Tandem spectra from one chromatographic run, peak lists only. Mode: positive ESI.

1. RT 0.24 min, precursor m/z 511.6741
large: 365.106 | medium: 138.055 / 168.065 / 170.093 / 186.078 / 204.087 / 366.109 | small: 144.066 / 347.097 / 367.108

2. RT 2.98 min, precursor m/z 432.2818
large: 89.061 / 133.085 / 177.113 | medium: 134.091 / 178.115 / 221.130 / 415.252

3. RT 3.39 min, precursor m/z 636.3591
large: 183.150 / 294.182 / 393.216 / 420.232 / 420.732 / 448.232 | medium: 110.072 / 322.179 / 363.209 / 627.358

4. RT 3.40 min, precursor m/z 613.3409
large: 613.343 | small: 613.243

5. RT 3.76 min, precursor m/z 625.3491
large: 622.029 | medium: 540.006 / 623.032 | small: 393.970 / 455.987 / 475.992 / 477.990 / 541.009 / 558.016

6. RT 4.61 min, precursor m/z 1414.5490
large: 183.150 / 185.165 / 211.144 / 213.160 / 310.213 / 423.296 / 453.246 / 552.315 | medium: 354.178 / 395.302

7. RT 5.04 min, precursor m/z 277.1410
large: 201.047 / 219.057 | small: 129.067 / 173.053 / 200.998 / 202.050 / 220.060 / 277.141

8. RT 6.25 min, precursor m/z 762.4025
large: 516.308 | medium: 152.071 / 276.064 / 517.312 / 546.316 / 564.326 | small: 122.059 / 220.038 / 438.299 / 547.325

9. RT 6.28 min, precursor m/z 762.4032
large: 516.309 | medium: 122.059 / 152.073 / 184.073 / 220.038 / 276.064 / 438.296 / 517.311 / 546.318 | small: 188.095

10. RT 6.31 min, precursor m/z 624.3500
large: 622.029 | medium: 540.006 | small: 475.995 / 477.989 / 558.017

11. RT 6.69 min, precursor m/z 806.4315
large: 341.305 / 560.335 / 561.338 | medium: 140.070 / 152.072 / 220.036 / 342.311 / 542.324 / 590.346 / 608.359

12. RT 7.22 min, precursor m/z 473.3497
large: 217.128 / 223.049 / 303.184 / 322.227 / 322.729 / 359.211 | medium: 112.028 / 149.012 / 285.175 / 377.223

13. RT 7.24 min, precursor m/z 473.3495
large: 217.128 / 223.050 / 303.186 / 322.227 / 359.212 | medium: 112.028 / 149.012 / 285.176 / 322.725 / 377.222

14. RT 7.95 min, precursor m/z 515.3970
large: 223.050 / 231.143 / 331.216 / 350.259 / 350.761 | medium: 112.028 / 131.001 / 313.204 / 351.262 / 387.244

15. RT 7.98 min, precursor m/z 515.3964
large: 231.142 / 331.215 / 350.258 / 350.760 | medium: 112.027 / 131.001 / 223.049 / 313.205 / 387.239 / 405.247

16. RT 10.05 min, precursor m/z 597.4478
large: 317.209 / 597.448 | medium: 318.206 | small: 595.386

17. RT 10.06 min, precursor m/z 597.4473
large: 317.210 / 597.449 | medium: 318.212 | small: 558.020 / 595.377

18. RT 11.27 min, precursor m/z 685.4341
large: 685.435 | small: 685.285

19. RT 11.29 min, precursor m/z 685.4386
large: 685.438

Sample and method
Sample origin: Homo sapiens
Instrument: maXis
Preparation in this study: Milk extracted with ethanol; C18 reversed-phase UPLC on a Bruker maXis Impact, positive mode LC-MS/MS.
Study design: Human breast milk from mothers of late preterm infants was profiled by untargeted metabolomics.
Material: breast milk
Clinical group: healthy
Method: C18 RP-UPLC, positive mode, Bruker maXis Impact
Extract: ethanol
Accession: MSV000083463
